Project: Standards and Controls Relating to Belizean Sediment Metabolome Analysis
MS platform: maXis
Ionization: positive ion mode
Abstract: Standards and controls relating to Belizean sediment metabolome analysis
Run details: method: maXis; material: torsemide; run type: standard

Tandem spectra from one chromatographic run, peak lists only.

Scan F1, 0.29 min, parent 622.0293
strong (>30%): 622.0323
medium (5-30%): 371.9704 385.0447 333.9392 558.0173 539.9995 110.0202 550.1181 227.9263 269.9319

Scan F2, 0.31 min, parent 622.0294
strong (>30%): 622.0255
medium (5-30%): 310.9968 243.9537 384.9214 193.0179 320.8875 416.9658 309.9539 495.9926 208.9178

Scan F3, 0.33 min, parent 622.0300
strong (>30%): 622.0258
medium (5-30%): 393.9682 540.0094 455.9910 267.9384 455.9547 597.2294 164.9626 477.9876 367.4286

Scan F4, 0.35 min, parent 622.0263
strong (>30%): 622.0235
medium (5-30%): 540.0020 267.9431 478.0209 376.9676 184.9792 305.9492 289.9345 290.9376 349.9506

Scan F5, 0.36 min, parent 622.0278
strong (>30%): 622.0306
medium (5-30%): 477.9961 356.7672 329.9580 413.9750 482.3231 227.9963 272.0116 539.9980 311.9411

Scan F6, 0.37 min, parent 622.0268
strong (>30%): 622.0289 92.8787
medium (5-30%): 366.8444 370.6625 410.7709 248.9863 223.9315 245.9372 267.9301 426.9054

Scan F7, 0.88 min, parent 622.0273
strong (>30%): 622.0220
medium (5-30%): 391.9876 269.9427 475.9993 268.9396 288.9922 315.9606 270.9815 334.8256 380.9442

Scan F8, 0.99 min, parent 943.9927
strong (>30%): 943.9947
medium (5-30%): 686.2938 223.1722 615.6955 457.9744 494.9185 783.5383 138.8906 577.6824 406.8135

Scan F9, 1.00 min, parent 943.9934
strong (>30%): 943.9919
medium (5-30%): 798.9079 224.8227 168.0360 450.1024 508.7617 157.0823 267.0892 800.0154 472.7385

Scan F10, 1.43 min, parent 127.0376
strong (>30%): 127.0372 84.9572 109.0262
medium (5-30%): 111.0468 86.0572 107.0150

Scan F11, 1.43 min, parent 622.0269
strong (>30%): 622.0246
medium (5-30%): 540.0115 186.9459 394.9775 548.9067 291.9716 125.9897
weak (<5%): 248.9424 290.0020 391.9732

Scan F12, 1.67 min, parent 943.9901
strong (>30%): 943.9974
medium (5-30%): 167.0290 306.8759 446.6748 252.8661 736.6625 800.8021 774.5294 544.7755 555.7257

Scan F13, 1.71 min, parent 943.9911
strong (>30%): 943.9905
medium (5-30%): 274.1416 761.6641 642.7780 769.7711 801.8268 817.6996 256.1846 492.6978 816.7599

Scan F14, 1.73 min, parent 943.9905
strong (>30%): 943.9858
medium (5-30%): 167.0731 365.9889 618.7241 143.0101 521.8602 734.7256 247.9404 400.9106 269.0324

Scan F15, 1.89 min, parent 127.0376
strong (>30%): 127.0362
medium (5-30%): 84.9576 108.9865

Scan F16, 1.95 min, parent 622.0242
strong (>30%): 622.0300
medium (5-30%): 477.9867 430.1261 413.9877 499.1592 120.9814 246.9216 316.9452 378.8766 416.9623

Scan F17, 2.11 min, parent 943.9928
strong (>30%): 943.9891
medium (5-30%): 132.9913 674.7785 314.9229 695.7609 189.0894 757.3085 574.7045 410.7955 593.7615

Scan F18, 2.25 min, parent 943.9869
strong (>30%): 943.9949
medium (5-30%): 774.6047 727.2271 618.5594 130.0827 464.7994 124.0353 786.3076 265.0267 367.0620

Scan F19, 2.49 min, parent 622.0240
strong (>30%): 622.0262
medium (5-30%): 475.9800 415.9714 510.9614 331.9451 360.9125 464.4960 228.9314 554.8646 247.9362

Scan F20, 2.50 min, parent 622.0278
strong (>30%): 622.0264
medium (5-30%): 475.9750 245.9487 331.9594 243.9475 377.0074 311.9572 403.0168 252.9248 289.9449

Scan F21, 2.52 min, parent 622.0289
strong (>30%): 622.0256
medium (5-30%): 164.9549 274.9393 271.9339 393.9572 288.9259 539.9955 226.9754 229.9256 288.9978

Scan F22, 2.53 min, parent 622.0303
strong (>30%): 622.0314
medium (5-30%): 331.9495 292.9207 591.2547 411.9967 333.9572 190.9673 507.4748 182.9674 191.9494

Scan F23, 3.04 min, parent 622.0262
strong (>30%): 622.0289
medium (5-30%): 540.0333 393.9643 190.9748 317.9623 250.9223 252.9295 386.0344 290.0116 415.9649

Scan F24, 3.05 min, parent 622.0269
strong (>30%): 622.0297
medium (5-30%): 494.0094 224.9840 265.9516 245.9407 228.9080 498.7576 214.8760 327.9583 329.9429

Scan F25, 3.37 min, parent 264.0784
strong (>30%): 264.0802 183.0896
medium (5-30%): 168.0716 169.0739 198.0704 125.0123 247.0530 254.0023 184.0954 262.0006

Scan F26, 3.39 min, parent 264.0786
strong (>30%): 264.0790
medium (5-30%): 183.0898 168.0653 182.0787
weak (<5%): 184.1002 181.0726 230.0531 241.0394 125.0157 247.1350

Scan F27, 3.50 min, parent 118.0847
strong (>30%): 118.0841
medium (5-30%): 106.4969 78.9225

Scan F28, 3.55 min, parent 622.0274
strong (>30%): 622.0293
medium (5-30%): 245.9380 540.0123 456.9874 553.0811 414.9723 362.7864 602.8611 375.8271 394.9456

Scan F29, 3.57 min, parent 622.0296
strong (>30%): 622.0252
medium (5-30%): 539.9976 289.9461 228.9086 267.9495 391.9744 366.8855 228.9680 395.9748 475.9939

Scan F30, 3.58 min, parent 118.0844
strong (>30%): 118.0842
medium (5-30%): 78.9830 85.0049
weak (<5%): 76.9318
